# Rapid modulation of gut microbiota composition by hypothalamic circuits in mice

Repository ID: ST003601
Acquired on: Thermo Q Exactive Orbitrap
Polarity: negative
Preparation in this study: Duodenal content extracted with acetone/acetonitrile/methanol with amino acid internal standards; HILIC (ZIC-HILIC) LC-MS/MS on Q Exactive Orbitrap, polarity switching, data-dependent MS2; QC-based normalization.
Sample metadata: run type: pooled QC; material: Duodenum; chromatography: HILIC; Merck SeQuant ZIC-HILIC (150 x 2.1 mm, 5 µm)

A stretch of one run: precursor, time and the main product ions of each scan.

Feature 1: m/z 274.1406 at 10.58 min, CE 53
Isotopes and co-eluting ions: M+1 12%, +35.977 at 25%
55.9622	48
83.0255	72
106.1280	47
143.1200	71
181.0341	45
227.0618	52
251.8805	49
264.9785	61
274.1402	100

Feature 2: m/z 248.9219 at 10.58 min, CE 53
52.0509	15
61.9884	24
91.9896	23
99.9268	100
127.8867	21
139.8889	20
156.9119	19
158.0404	18
178.1915	18
220.0263	18

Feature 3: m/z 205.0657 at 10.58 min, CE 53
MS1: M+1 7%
70.9829	48
77.0717	61
91.9907	100
111.0500	59
128.9931	50

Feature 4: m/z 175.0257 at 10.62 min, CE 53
87.0093	91
91.9919	100
154.9486	46
156.9451	66
175.0272	56

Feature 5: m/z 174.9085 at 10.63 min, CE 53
54.9719	35
60.0843	33
87.0096	53
91.9904	100
156.9455	43

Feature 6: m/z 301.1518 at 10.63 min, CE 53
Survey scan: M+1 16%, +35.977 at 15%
50.9407	24
73.0412	32
74.0250	59
91.9919	59
101.0732	50
136.0991	32
175.1600	31
203.9363	39
241.7442	39
301.1523	100

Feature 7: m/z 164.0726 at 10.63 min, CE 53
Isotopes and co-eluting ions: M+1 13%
72.0095	47
91.9891	100
91.9944	53
147.0468	58
164.0730	51

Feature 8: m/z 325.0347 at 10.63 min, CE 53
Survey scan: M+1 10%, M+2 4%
50.0388	34
59.8876	33
80.9657	70
111.0214	100
267.3010	42
309.9099	43

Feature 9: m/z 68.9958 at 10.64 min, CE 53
51.2282	87
56.9936	89
59.1104	100

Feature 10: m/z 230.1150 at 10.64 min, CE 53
56.0607	6
68.9958	100
69.9993	32
91.9908	15
98.0255	7
112.8495	6
112.9870	18
113.9904	16
116.0732	13
224.8539	7
230.1145	9

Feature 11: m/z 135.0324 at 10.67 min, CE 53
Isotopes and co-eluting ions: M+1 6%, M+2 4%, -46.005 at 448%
65.0145	45
66.0101	18
76.0533	6
89.0256	17
91.9901	19
92.0263	100
135.0328	66

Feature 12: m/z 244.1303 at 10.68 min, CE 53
50.2505	88
55.8109	70
56.6787	68
57.8194	80
66.2041	77
107.8464	91
167.2752	94
194.2905	86
229.1546	100

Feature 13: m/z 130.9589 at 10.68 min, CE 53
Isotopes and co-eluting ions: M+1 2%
53.7086	41
74.7753	53
76.9468	50
91.9909	100

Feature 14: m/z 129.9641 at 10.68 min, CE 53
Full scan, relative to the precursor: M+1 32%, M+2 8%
58.2029	85
91.9896	100

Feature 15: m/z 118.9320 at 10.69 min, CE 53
62.7660	32
67.1221	37
69.3789	36
70.2799	34
91.9895	100
91.9946	35
100.7577	36

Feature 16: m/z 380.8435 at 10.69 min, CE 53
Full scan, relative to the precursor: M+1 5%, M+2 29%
64.4614	53
65.1474	45
74.2092	55
91.9923	64
115.7375	54
128.9613	100
215.1434	56
323.5237	60

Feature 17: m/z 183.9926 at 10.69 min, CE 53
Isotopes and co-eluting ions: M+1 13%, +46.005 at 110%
50.0127	9
68.9958	100
69.9992	35
113.9903	16

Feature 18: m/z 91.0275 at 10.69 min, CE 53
53.4299	62
57.1895	67
64.5471	73
83.1698	100

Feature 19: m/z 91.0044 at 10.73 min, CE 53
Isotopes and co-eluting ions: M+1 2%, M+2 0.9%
50.5233	77
54.5843	81
67.6342	89
74.2997	100
84.7223	85

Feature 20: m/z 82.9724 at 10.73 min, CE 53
56.1280	94
62.4325	93
66.5776	99
66.9825	100
68.1633	95

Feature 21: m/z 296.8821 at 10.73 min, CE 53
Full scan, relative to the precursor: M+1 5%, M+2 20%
91.9902	100
128.9607	68
130.9590	73
274.0730	60

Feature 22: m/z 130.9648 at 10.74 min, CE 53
51.2549	64
72.5927	65
74.9418	78
87.0462	80
91.9902	100

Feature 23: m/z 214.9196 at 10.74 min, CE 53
55.5001	43
61.8760	46
64.0495	44
64.5316	43
91.9885	91
91.9937	100
119.6462	51

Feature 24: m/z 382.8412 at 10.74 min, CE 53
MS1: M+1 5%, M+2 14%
91.9913	100
102.8687	27
213.9658	29
236.1908	29

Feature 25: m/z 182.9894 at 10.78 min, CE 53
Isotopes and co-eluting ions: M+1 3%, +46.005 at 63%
68.9958	100
112.9871	24

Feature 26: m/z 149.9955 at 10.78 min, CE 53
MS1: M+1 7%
58.3565	17
58.7858	19
59.2815	16
61.0478	15
65.6169	19
91.9904	100
120.3740	20
149.9958	31

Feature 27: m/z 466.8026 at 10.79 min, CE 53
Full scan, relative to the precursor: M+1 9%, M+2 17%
50.4416	35
52.6845	40
57.5327	37
66.0454	36
91.1626	39
102.4090	40
128.9607	100
132.4015	44

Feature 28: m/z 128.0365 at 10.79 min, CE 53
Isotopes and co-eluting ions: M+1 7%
87.9145	18
89.0204	19
125.0457	21
128.0370	100

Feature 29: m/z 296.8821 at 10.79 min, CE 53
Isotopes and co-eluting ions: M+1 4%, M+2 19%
74.9882	35
91.9883	100
91.9943	67
197.8458	48
239.8669	38
259.0644	35

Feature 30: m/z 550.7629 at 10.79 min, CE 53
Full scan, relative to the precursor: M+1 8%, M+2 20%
91.9922	100
158.9666	21
204.7993	18
353.2798	21
417.0569	21

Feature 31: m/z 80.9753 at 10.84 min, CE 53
55.7713	84
57.0505	100
60.2969	99

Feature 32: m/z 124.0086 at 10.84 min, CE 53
79.9578	100
124.0088	33

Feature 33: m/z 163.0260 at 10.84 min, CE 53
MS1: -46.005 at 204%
57.7852	42
72.6483	58
80.2588	43
91.9909	100
127.8224	46
128.3713	49
153.2558	46

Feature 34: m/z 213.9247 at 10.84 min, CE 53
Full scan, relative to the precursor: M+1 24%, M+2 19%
51.4605	83
52.6169	100
70.8989	85
74.3629	78
101.3067	98
130.9964	99
135.1873	98

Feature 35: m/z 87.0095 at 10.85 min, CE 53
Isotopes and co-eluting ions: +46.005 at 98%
51.3364	74
51.9697	74
62.1048	86
68.7586	100
82.6840	98
83.3363	96

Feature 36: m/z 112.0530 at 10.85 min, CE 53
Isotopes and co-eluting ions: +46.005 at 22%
67.9109	14
68.9958	15
87.9872	14
112.0533	100

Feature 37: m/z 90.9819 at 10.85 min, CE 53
50.3151	90
85.1312	100

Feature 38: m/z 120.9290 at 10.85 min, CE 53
53.6126	92
54.3076	80
69.2575	100

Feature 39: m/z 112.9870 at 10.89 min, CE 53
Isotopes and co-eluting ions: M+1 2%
68.9958	100

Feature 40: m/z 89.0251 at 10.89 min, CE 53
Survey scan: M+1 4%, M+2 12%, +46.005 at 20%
71.0139	3
78.9211	2
87.0094	3
89.0251	100

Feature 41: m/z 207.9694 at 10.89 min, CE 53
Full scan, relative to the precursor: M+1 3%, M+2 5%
79.9578	100
124.0088	38

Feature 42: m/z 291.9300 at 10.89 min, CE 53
79.9577	100
124.0088	41

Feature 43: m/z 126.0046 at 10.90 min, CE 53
81.9537	100
81.9613	14
126.0047	36

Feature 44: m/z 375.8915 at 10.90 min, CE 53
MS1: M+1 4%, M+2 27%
79.9577	100
124.0087	41

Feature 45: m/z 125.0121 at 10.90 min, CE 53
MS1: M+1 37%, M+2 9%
79.9578	100
80.9573	30
91.9905	6
125.0134	25

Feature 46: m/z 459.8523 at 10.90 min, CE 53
79.9578	100
124.0088	52

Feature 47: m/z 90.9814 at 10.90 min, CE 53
50.3505	95
55.9059	100

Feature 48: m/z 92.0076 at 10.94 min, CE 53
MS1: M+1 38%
52.1538	100
55.7187	94

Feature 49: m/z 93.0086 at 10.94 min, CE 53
65.0145	100
70.8938	66
93.0102	71

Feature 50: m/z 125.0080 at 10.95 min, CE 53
79.9579	100
80.9574	30
80.9620	4

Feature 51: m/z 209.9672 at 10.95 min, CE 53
79.9578	100
81.9537	60
124.0088	38
126.0046	20

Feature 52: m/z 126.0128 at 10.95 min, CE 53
81.9537	100
81.9612	14
126.0132	5

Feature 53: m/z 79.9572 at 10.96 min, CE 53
51.0136	5
77.3344	6
79.9577	100

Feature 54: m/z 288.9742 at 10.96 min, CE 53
79.9577	100
81.9536	32
81.9621	5
124.0088	32
126.0045	12

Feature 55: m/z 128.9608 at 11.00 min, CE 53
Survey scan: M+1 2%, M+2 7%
53.0607	24
54.3030	23
60.5440	24
84.9439	76
91.9930	100
93.7212	26

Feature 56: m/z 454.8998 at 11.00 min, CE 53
79.9578	100
91.9887	17
91.9934	17
115.1313	11
124.0089	31

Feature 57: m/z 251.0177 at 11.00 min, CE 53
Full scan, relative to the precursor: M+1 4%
79.9577	100
81.9536	81
124.0088	31
126.0045	26
126.0123	5

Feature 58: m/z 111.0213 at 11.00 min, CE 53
59.2267	15
60.4517	17
67.2527	16
69.4339	17
74.1971	16
91.9933	63
93.8868	17
108.7795	17
111.0215	100

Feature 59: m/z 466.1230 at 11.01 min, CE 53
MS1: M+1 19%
79.9578	100
124.0087	31

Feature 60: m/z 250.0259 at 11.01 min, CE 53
79.9577	100
80.9571	9
91.9900	7
124.0088	26
125.0124	7
218.8949	5

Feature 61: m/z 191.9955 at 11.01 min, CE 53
79.9577	100
91.9871	9
91.9931	16
104.1361	5
124.0086	33

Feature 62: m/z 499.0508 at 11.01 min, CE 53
79.9578	100
91.9900	29
124.0088	60
146.1143	6
173.9579	7

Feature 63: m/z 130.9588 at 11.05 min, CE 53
52.5813	66
69.1842	74
69.3912	71
86.6880	74
91.9904	100
